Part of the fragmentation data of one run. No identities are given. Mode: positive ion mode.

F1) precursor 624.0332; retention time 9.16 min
455.986	5
475.993	4
477.988	7
540.006	15
558.016	5
622.029	100

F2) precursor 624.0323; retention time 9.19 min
477.987	5
540.006	12
558.015	4
622.028	100

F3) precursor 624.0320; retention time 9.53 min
477.988	5
540.005	12
558.016	4
622.029	100

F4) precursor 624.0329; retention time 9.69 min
477.988	6
540.005	15
558.014	5
622.029	100

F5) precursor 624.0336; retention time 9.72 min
477.988	6
540.005	14
558.016	5
622.028	100

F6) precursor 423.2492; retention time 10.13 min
116.985	28
131.000	59
145.014	37
156.980	28
158.995	100
169.051	33
170.995	60
173.008	71
174.991	77
181.051	33
184.985	46
185.010	56
189.002	64
199.001	40
199.025	45
341.198	53
359.209	45
395.231	28

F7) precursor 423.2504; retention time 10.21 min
143.001	39
158.994	100
167.010	34
169.028	34
170.995	90
173.013	58
174.990	74
176.985	48
181.055	50
184.983	42
185.010	53
189.004	40
195.069	37
199.000	58
199.025	61
203.021	64
341.198	34
359.208	32

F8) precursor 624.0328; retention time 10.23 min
393.970	4
477.988	7
540.006	16
558.016	5
622.028	100

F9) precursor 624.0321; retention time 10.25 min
477.988	7
540.004	14
558.016	5
622.029	100

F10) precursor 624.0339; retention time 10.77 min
475.993	4
477.987	7
540.005	14
558.015	6
622.028	100

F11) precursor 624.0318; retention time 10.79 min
477.988	5
540.004	15
558.016	7
622.029	100

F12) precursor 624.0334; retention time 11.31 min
477.988	5
540.005	14
558.013	5
622.028	100

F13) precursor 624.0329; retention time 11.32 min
393.969	4
475.993	5
477.989	7
540.005	14
558.015	6
622.029	100

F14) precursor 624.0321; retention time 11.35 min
393.970	4
455.987	4
475.993	4
477.989	7
540.006	15
558.015	5
622.029	100
624.032	4

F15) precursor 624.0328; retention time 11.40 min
477.989	5
540.006	11
558.016	5
622.029	100

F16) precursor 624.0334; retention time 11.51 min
393.969	5
475.994	5
477.990	6
540.005	14
558.015	6
622.029	100

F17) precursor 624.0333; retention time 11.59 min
475.992	5
477.989	5
540.004	17
622.029	100

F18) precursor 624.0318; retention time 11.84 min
393.970	4
477.988	6
540.005	14
558.016	7
622.029	100

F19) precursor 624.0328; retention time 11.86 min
477.989	6
540.005	14
622.029	100

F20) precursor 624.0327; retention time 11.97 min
393.968	5
475.992	4
477.988	5
540.004	16
558.015	5
622.028	100

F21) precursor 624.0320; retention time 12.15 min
475.994	4
477.989	6
540.005	14
558.015	5
622.029	100

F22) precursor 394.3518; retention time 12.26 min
116.057	3
126.988	3
134.099	17
140.003	3
143.006	5
149.027	3
157.018	3
158.967	3
181.058	5
184.890	3
200.026	3
257.103	3
282.228	3
303.249	3
304.975	3
322.260	7
323.266	6
394.352	100

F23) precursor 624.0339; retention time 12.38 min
477.989	5
540.005	14
558.015	6
622.029	100

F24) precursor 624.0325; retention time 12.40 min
475.991	4
477.989	5
540.004	13
622.029	100

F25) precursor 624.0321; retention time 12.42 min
393.969	4
455.988	5
477.989	6
540.005	15
558.015	5
622.028	100

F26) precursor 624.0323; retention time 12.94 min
475.994	4
477.989	6
540.005	15
558.016	4
622.030	100

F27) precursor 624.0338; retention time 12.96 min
393.969	4
477.988	6
540.007	11
558.016	5
622.029	100

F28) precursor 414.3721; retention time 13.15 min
107.970	6
116.052	6
176.054	5
188.038	5
199.192	5
231.189	7
240.867	5
286.036	7
286.194	5
335.267	5
347.322	5
355.055	6
356.300	6
399.193	5
409.662	7
411.466	5
412.418	6
414.373	100

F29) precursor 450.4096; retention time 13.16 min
119.084	8
124.088	11
134.100	11
163.139	7
173.987	9
190.154	9
191.167	9
251.183	8
253.276	7
255.055	13
259.175	8
273.147	8
316.187	7
325.228	7
390.755	10
446.978	7
448.289	9
450.409	100

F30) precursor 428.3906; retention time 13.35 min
109.097	5
158.964	16
163.073	4
163.973	4
191.005	3
199.139	4
202.101	3
231.169	4
307.183	4
316.191	5
327.217	4
343.241	4
361.316	4
383.267	4
388.291	4
389.240	4
407.372	4
428.389	100

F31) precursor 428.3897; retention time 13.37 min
53.067	5
132.988	5
158.965	8
176.063	4
188.014	4
255.051	5
256.062	4
259.128	5
261.106	4
268.067	5
288.966	4
301.148	4
343.222	9
365.199	4
371.184	4
416.247	5
426.275	4
428.389	100

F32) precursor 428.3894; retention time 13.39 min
158.963	13
181.054	8
184.899	9
207.102	9
240.945	9
241.003	7
244.170	7
249.052	8
287.134	9
293.215	7
327.226	10
332.022	7
339.188	7
381.210	10
383.205	8
413.369	16
423.011	8
428.389	100

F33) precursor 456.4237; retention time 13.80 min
109.055	11
116.055	14
140.071	9
158.969	14
165.166	12
176.067	9
195.106	11
322.246	11
323.092	10
342.251	12
342.763	10
343.229	20
344.241	10
413.251	10
441.215	9
441.441	10
442.155	10
456.424	100

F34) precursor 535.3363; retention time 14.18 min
96.080	11
121.069	11
134.029	12
158.971	14
232.072	10
248.960	10
267.065	11
297.176	11
302.096	13
307.831	16
331.167	13
335.198	13
344.115	15
401.210	10
417.246	13
421.068	11
453.793	11
535.334	100

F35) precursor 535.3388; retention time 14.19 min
161.025	11
162.055	15
184.063	11
184.990	12
212.961	11
233.091	13
237.136	13
285.160	10
301.151	12
327.236	12
336.813	13
343.229	15
356.275	10
424.804	12
471.161	11
533.376	11
533.536	11
535.335	100

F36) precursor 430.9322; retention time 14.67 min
109.103	11
134.029	9
158.971	100
161.020	9
217.085	8
235.060	9
265.269	8
295.158	9
296.103	10
311.043	9
319.116	9
328.253	9
366.194	11
387.195	9
428.319	13
429.194	9
429.326	9
429.357	11

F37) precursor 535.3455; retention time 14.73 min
127.042	13
147.024	12
158.974	32
170.107	14
209.984	13
231.114	12
248.871	14
263.069	11
287.128	12
297.014	12
299.131	14
299.217	11
333.220	15
352.136	11
355.168	12
423.109	12
453.808	12
535.347	100

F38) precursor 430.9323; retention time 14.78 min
90.980	15
158.971	100
184.984	9
189.007	9
197.030	9
203.162	9
219.227	10
226.961	17
259.215	13
293.220	10
294.947	10
297.004	10
297.151	9
299.207	10
329.202	9
383.240	9
393.153	9
429.333	10

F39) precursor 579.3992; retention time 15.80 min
107.101	15
158.982	16
176.986	12
193.060	11
230.141	12
241.072	11
241.119	11
255.082	11
294.964	13
327.275	22
329.267	11
356.113	11
373.268	29
374.264	18
405.271	11
437.232	12
445.102	13
579.400	100

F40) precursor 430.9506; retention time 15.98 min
107.973	13
139.991	12
158.979	100
162.035	12
163.013	13
176.981	10
184.901	27
222.132	9
226.963	10
229.962	9
235.170	10
257.133	13
272.195	9
296.173	10
385.192	11
388.214	11
416.293	11
429.352	30

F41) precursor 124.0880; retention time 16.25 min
93.058	8
94.067	5
106.070	7
107.063	11
108.051	6
109.061	8
109.078	5
122.024	5
124.087	100

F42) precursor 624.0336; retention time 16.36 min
477.988	7
540.004	15
541.006	4
558.016	5
622.029	100

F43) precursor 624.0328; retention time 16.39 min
477.989	6
540.005	16
558.016	4
622.029	100

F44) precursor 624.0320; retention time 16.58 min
477.988	5
540.005	11
622.029	100

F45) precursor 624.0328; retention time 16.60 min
477.988	6
540.005	16
558.015	4
622.028	100

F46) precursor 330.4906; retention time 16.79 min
110.087	17
127.884	15
128.874	17
157.898	25
172.863	36
174.899	15
190.871	100
202.874	21
208.883	23
217.855	16
218.870	17
219.895	19
226.891	28
236.880	21
237.910	16
246.859	41
253.887	16
264.870	24

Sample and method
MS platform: maXis
Sample: run type: blank; method: organic extract, maXis
Title: Human dataset
